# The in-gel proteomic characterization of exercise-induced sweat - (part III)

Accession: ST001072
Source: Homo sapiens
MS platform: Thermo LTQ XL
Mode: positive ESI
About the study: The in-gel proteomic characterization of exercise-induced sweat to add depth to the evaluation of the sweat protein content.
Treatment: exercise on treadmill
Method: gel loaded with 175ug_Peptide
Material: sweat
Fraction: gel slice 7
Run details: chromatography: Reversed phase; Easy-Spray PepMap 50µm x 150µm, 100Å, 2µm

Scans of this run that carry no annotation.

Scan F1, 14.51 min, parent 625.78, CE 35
488.72 31
490.00 22
492.78 7
510.80 32
511.77 14
528.70 5
529.86 5
530.91 30
531.90 38
581.03 5
583.24 5
588.89 8
605.81 5
606.83 100
607.79 41
608.82 9
625.47 9
626.09 5

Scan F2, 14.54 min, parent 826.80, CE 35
544.82 5
561.01 6
689.93 44
690.78 100
707.52 12
708.49 13
711.09 5
711.88 25
712.74 54
730.66 7
732.65 47
750.25 5
780.50 8
790.10 9
807.25 8
808.01 20
808.68 44
826.76 5

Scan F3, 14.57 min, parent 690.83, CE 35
554.55 31
572.58 5
575.97 15
576.97 37
594.55 4
596.15 19
596.85 100
613.71 12
614.69 9
644.54 9
652.76 7
654.19 5
654.99 5
658.43 6
670.59 8
671.90 13
672.67 87
690.52 21

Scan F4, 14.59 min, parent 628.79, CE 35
424.75 18
491.92 21
492.86 23
513.87 40
514.93 34
531.90 8
533.25 11
534.00 33
534.88 77
542.85 13
581.98 11
583.83 9
591.87 25
592.81 19
609.70 100
610.76 91
611.80 17
628.92 11

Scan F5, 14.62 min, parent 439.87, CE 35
158.97 4
302.97 5
303.93 4
324.82 5
325.83 25
343.50 4
344.84 23
345.76 18
346.73 6
355.38 8
396.14 4
403.04 4
403.83 4
411.65 5
420.83 70
421.97 100
422.88 17
439.88 26

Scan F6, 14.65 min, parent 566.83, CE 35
430.13 12
430.84 100
451.79 6
452.89 21
472.79 49
473.60 2
489.83 3
490.77 2
504.16 3
520.78 2
522.48 2
530.74 4
537.21 3
546.74 3
547.97 17
548.82 68
549.74 6
566.87 7

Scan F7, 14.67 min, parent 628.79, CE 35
424.86 31
491.82 21
492.86 23
513.77 42
514.81 23
533.97 18
534.87 64
542.60 12
552.30 10
581.70 8
584.99 9
586.81 14
591.82 10
609.12 14
609.85 84
610.71 100
611.90 9
628.74 8

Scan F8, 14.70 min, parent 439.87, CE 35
158.94 4
302.35 3
303.04 6
303.94 6
324.93 6
325.94 21
342.78 4
344.99 24
345.92 13
364.22 6
376.69 3
403.98 4
404.94 3
411.98 3
420.84 48
421.74 100
422.77 14
439.86 20

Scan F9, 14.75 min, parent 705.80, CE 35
475.63 6
568.86 32
569.91 27
590.73 33
591.78 64
608.10 7
610.81 38
611.81 73
629.18 9
642.88 6
648.16 7
659.62 16
669.84 11
684.79 7
687.01 50
687.89 100
688.85 8
705.78 15

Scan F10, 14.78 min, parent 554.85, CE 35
418.86 17
439.95 6
440.96 21
458.77 5
459.80 7
460.81 49
461.82 4
478.59 7
493.08 4
513.63 6
516.93 6
518.95 11
534.17 4
535.04 8
536.05 22
536.80 100
537.81 7
554.69 23

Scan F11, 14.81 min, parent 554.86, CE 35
418.10 11
418.98 22
425.11 6
440.07 10
441.02 24
460.81 94
461.87 5
468.87 5
478.72 11
496.57 8
509.01 5
510.58 9
511.63 5
518.78 15
536.35 49
537.04 100
537.82 18
554.83 12

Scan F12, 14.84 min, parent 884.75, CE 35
680.92 4
746.86 6
747.91 28
748.83 100
769.69 57
770.81 74
788.72 12
790.02 14
790.90 23
837.61 5
839.80 4
840.72 7
847.71 7
848.68 9
864.99 10
865.79 39
866.68 48
867.71 8

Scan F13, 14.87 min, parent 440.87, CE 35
159.03 33
303.94 8
304.90 6
325.82 23
326.90 6
344.93 5
345.89 6
346.97 23
348.08 4
396.72 5
399.78 7
405.06 8
421.06 17
421.88 58
422.84 100
423.83 23
431.68 4
440.86 11

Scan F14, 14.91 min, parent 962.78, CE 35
544.54 2
690.94 5
733.14 2
758.23 3
774.97 2
826.14 22
826.86 100
848.20 15
848.93 13
868.81 14
877.02 2
878.06 4
889.79 3
899.31 2
900.06 2
926.55 3
944.54 11
962.85 4

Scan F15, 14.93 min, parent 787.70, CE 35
650.87 21
651.81 38
672.80 27
673.84 100
690.99 9
691.78 27
692.80 16
693.78 25
702.91 5
730.18 4
741.73 8
749.80 4
751.80 6
767.03 5
768.71 34
769.68 57
770.51 8
787.61 10

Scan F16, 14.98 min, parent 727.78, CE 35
590.69 38
591.90 43
612.81 53
613.91 50
630.71 10
633.06 48
633.96 48
651.03 8
681.14 7
681.99 11
682.63 6
690.64 7
691.70 17
705.65 6
708.66 29
709.71 100
710.96 7
727.50 18

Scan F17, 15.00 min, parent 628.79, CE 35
424.80 29
491.86 20
492.85 17
513.93 36
514.99 27
532.28 8
533.21 10
533.89 25
534.87 64
542.95 11
583.88 8
591.71 8
592.88 16
609.17 20
609.91 65
610.80 100
611.79 7
628.74 13

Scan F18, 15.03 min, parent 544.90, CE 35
159.00 11
408.23 7
409.00 12
430.90 31
448.69 3
449.92 9
450.80 37
468.43 7
481.21 3
499.00 6
503.33 4
508.46 6
509.09 5
524.81 5
526.10 27
526.81 100
527.81 16
544.82 8

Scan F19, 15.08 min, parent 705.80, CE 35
568.34 13
569.07 20
569.90 39
590.98 45
591.87 54
609.33 7
610.66 25
611.86 46
612.74 6
629.27 6
643.18 5
659.32 9
669.80 6
685.79 7
686.80 45
687.77 100
688.83 6
705.95 7

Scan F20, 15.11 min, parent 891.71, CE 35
560.87 20
618.97 13
619.73 9
754.58 90
755.62 100
776.73 72
777.76 83
795.91 13
796.83 20
797.88 28
845.78 14
853.86 9
855.08 13
872.12 30
872.80 50
873.59 98
874.77 16
891.69 13

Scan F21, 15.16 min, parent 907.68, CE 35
567.11 7
635.81 10
770.59 84
771.74 73
792.81 100
793.72 89
811.63 21
812.73 17
813.49 26
831.54 11
844.84 14
861.36 16
862.19 17
871.27 20
888.98 75
889.86 46
890.83 10
907.73 12

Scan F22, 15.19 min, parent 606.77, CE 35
469.75 12
470.88 28
491.62 21
492.55 16
510.01 13
511.78 28
512.95 75
547.98 7
559.60 8
560.78 10
561.73 7
569.97 13
570.77 13
586.00 8
587.79 68
588.77 100
589.78 13
606.82 18

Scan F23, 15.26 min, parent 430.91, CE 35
159.02 87
294.88 24
315.90 2
316.92 7
334.71 2
336.42 13
337.03 100
341.03 5
342.07 17
343.06 12
359.41 3
360.55 2
386.03 2
411.14 2
412.10 16
412.85 47
413.88 5
430.93 6

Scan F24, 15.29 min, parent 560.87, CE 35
158.95 12
424.02 8
424.94 24
446.29 9
446.98 21
448.87 4
464.76 5
466.06 11
466.90 64
514.83 6
516.93 7
522.96 6
524.91 8
540.27 5
541.73 32
542.83 100
543.89 12
560.89 13

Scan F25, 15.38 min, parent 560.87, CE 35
158.95 7
424.63 30
434.97 5
446.98 28
464.92 4
466.78 84
467.73 4
484.10 9
514.78 5
515.72 4
516.92 6
517.64 4
532.78 6
540.79 6
541.85 14
542.83 100
543.80 20
560.59 28

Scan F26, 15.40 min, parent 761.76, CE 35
624.62 26
625.71 25
646.74 25
647.74 55
664.56 7
665.65 10
666.54 18
667.75 48
685.05 8
698.76 18
701.31 10
704.02 14
715.02 9
725.62 8
741.78 10
742.98 75
743.77 100
744.62 11

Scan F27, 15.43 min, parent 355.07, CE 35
260.84 4
267.01 100
284.87 14
317.04 1
318.90 2
336.18 6
336.89 29
337.93 3
339.20 3
354.79 3

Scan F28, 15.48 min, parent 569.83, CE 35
432.85 11
433.85 11
454.26 4
454.90 38
455.92 22
472.85 9
474.92 15
475.75 20
476.62 4
493.14 4
506.92 8
531.93 4
533.89 5
549.97 6
551.06 53
551.86 100
552.80 9
569.69 20

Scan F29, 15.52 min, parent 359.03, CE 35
261.06 2
264.80 5
268.99 2
269.94 6
271.08 4
279.01 4
286.90 3
287.83 2
314.70 2
323.96 2
327.04 3
338.87 8
340.89 100
341.93 10
343.04 3
344.60 2
357.03 2
358.94 14

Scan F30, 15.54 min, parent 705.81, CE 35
423.92 12
568.97 27
569.87 36
590.88 42
591.93 42
609.82 7
611.68 60
612.72 7
621.03 6
629.81 9
659.86 9
668.96 10
669.77 20
677.69 6
686.99 72
687.84 100
688.78 18
705.58 20

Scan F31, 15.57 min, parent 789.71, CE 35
568.86 5
652.93 23
653.95 24
674.74 33
675.74 56
692.77 6
693.78 9
694.89 11
695.88 11
726.01 3
742.80 3
743.71 10
744.97 4
753.64 6
770.60 22
771.64 100
772.63 6
789.80 9

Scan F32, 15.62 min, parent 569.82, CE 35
432.90 12
433.97 11
440.48 5
454.85 42
455.82 22
472.81 14
474.89 14
475.76 32
476.72 11
493.64 5
531.73 5
532.91 5
533.81 14
550.97 55
551.87 100
552.83 14
559.33 6
569.79 17

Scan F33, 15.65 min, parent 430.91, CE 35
158.98 62
242.80 2
294.88 23
316.84 8
336.87 100
341.03 7
342.00 13
343.09 9
384.72 2
387.00 3
392.81 2
394.92 2
410.58 2
411.90 8
412.83 34
413.76 5
421.21 2
430.91 5

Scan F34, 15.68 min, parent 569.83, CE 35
432.90 8
434.00 7
454.88 34
455.84 12
472.67 10
473.81 4
474.70 4
475.62 18
493.77 6
508.77 5
524.01 5
527.00 5
533.83 16
539.26 4
550.75 41
551.80 100
552.73 13
569.75 17

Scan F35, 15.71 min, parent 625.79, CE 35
488.78 27
489.87 20
492.99 7
510.92 28
511.90 7
528.62 6
530.81 23
531.70 33
540.96 7
549.43 9
580.96 6
589.04 12
589.92 7
605.12 6
606.82 100
607.76 63
608.47 5
616.54 4

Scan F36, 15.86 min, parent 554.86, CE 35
418.00 4
418.92 6
424.95 7
439.97 5
440.98 19
460.10 10
460.92 42
461.84 5
477.87 6
510.37 8
511.39 4
518.87 12
534.98 6
535.92 17
536.80 100
537.81 6
545.09 4
554.81 11

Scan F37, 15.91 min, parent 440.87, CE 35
158.93 25
304.35 4
305.09 6
325.92 16
326.94 9
345.84 8
347.01 20
356.10 4
395.90 4
396.92 6
403.13 4
404.07 5
404.91 4
410.99 5
421.81 97
422.93 100
423.95 21
441.00 8

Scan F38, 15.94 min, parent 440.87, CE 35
158.95 35
262.99 4
303.78 4
325.76 22
326.85 6
346.02 9
346.95 21
360.81 5
395.90 4
397.12 7
403.92 7
405.10 5
409.95 4
420.65 7
421.81 73
422.85 100
423.76 29
440.74 26

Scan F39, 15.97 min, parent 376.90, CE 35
262.91 2
280.90 38
282.90 7
296.86 2
298.92 8
331.09 1
335.33 2
338.84 4
341.02 1
356.96 9
358.86 100
359.81 3
367.33 2
375.06 2
376.83 7

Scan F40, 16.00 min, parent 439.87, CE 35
303.02 6
325.38 7
326.08 22
344.88 23
345.86 20
346.93 6
354.94 5
395.18 4
396.02 4
397.73 5
401.72 5
402.96 6
403.97 10
420.09 9
421.05 80
421.85 100
422.95 17
439.79 19

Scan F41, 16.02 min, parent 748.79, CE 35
612.30 14
612.99 85
633.65 46
634.78 95
651.52 29
653.62 18
654.67 72
660.77 10
672.55 10
684.90 19
685.93 12
702.90 12
703.96 11
709.69 10
712.53 17
729.99 90
730.96 100
748.91 16

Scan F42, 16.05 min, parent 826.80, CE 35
689.94 28
690.79 100
697.01 10
708.09 9
708.75 10
711.97 25
712.85 76
732.73 65
750.19 7
769.97 9
780.77 8
782.78 9
788.53 7
790.68 14
805.93 7
808.10 44
808.84 76
809.76 10

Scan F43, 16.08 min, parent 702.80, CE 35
430.85 5
566.11 9
566.91 82
588.02 12
588.90 32
606.32 7
608.77 44
622.93 4
639.90 5
656.82 8
658.87 5
664.11 4
665.88 4
666.85 9
682.82 5
683.75 7
684.70 100
685.78 4

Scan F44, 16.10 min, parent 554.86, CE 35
417.98 5
418.91 12
439.88 7
440.86 23
459.91 9
460.96 76
477.24 7
478.32 13
495.31 5
508.32 7
510.52 10
518.00 6
518.86 15
534.86 8
536.12 48
536.83 100
537.75 33
554.81 14

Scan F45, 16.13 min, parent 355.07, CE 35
158.75 1
261.01 3
267.01 100
284.87 16
310.99 2
318.82 1
335.02 1
336.34 6
336.99 26
338.00 4
339.08 3

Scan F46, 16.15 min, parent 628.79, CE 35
425.03 40
491.90 37
492.77 14
513.90 30
514.87 32
533.70 20
534.80 74
543.97 8
582.97 9
584.04 12
591.93 12
592.69 18
606.80 9
609.18 14
609.88 100
610.90 86
611.97 15
628.78 20

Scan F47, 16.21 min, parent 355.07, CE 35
241.18 2
258.66 1
260.90 2
267.05 100
268.94 3
285.00 14
312.99 1
319.06 1
336.01 2
336.88 29
337.86 5
339.13 4
354.90 3

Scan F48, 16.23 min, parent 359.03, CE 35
222.61 2
260.31 2
264.91 7
269.10 2
270.12 3
271.12 1
278.92 5
286.93 2
315.02 2
318.03 2
323.08 5
327.28 2
338.72 4
339.88 3
340.90 100
342.13 4
351.05 4
358.77 14

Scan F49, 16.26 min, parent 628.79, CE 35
424.82 33
492.04 18
492.85 19
513.87 34
514.85 39
534.00 28
534.90 50
551.26 8
583.85 9
584.69 9
590.85 8
591.94 13
592.83 11
597.40 9
608.62 15
609.84 100
610.88 88
628.62 21

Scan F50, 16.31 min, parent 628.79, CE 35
424.79 27
491.84 11
492.79 18
513.72 27
515.03 36
531.71 8
533.80 23
534.93 51
582.49 8
583.79 18
588.08 9
591.89 10
592.83 17
608.88 10
609.79 92
610.75 100
611.80 11
628.84 10

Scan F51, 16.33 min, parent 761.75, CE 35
624.17 7
624.90 38
625.77 34
646.73 29
647.65 29
648.27 12
665.64 9
666.81 19
667.82 20
668.99 8
676.13 8
717.96 9
724.96 12
725.92 23
741.68 19
742.77 66
743.63 100
744.56 10

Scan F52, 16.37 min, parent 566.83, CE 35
430.85 100
452.21 6
452.87 28
470.80 4
471.90 6
472.89 52
490.49 4
520.97 3
522.98 6
530.16 4
530.88 12
539.27 6
546.83 10
548.02 17
548.86 80
549.92 9
557.29 6
566.92 12

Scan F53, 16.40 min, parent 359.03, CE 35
222.93 2
264.97 6
268.08 3
269.17 5
269.92 4
271.09 3
278.89 4
287.03 5
314.69 7
316.22 2
323.02 4
326.82 2
330.71 2
338.72 7
340.95 100
341.94 9
350.19 2
358.84 13

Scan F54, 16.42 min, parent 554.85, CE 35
419.05 12
439.93 6
440.95 18
460.13 16
460.91 58
477.29 5
478.52 10
494.11 8
495.51 6
508.84 4
511.12 5
518.95 15
524.92 5
534.80 7
536.06 32
536.96 100
537.94 10
554.75 15

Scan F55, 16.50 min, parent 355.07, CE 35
240.81 1
261.05 3
266.96 100
269.08 2
284.98 13
311.16 1
319.01 2
326.77 2
336.81 28
337.89 4
339.13 6
354.90 3

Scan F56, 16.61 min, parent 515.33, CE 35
175.09 22
242.17 20
256.61 9
257.24 28
368.18 7
379.05 7
380.04 6
400.95 8
420.93 32
421.88 24
478.82 13
479.90 11
480.53 12
481.41 22
496.82 100
497.76 40
498.42 35
515.48 7

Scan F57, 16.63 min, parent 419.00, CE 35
283.02 5
303.22 3
304.80 11
322.97 3
324.95 37
329.78 8
331.05 3
342.55 8
347.98 3
365.99 3
374.83 3
382.66 8
390.61 3
398.78 3
400.79 100
401.77 18
403.01 9
418.93 6

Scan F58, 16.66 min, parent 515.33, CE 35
175.12 33
224.99 9
242.18 29
257.17 41
274.26 13
341.13 22
379.09 11
379.99 10
400.72 15
401.75 8
420.82 43
421.90 28
480.27 28
481.30 50
496.27 20
496.87 100
497.69 56
498.50 85

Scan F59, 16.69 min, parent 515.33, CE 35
175.13 39
225.04 11
242.14 29
257.07 53
271.24 10
274.29 10
341.24 16
379.96 13
400.84 17
420.81 29
421.84 22
430.77 9
478.75 11
480.25 34
481.26 43
496.89 87
497.63 53
498.34 100

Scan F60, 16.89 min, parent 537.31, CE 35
282.19 3
381.15 25
400.91 3
406.29 3
423.00 2
442.81 12
443.90 6
476.51 4
477.33 46
478.31 1
492.57 1
493.35 2
500.94 2
502.80 1
509.17 1
517.01 2
518.85 39
519.51 100
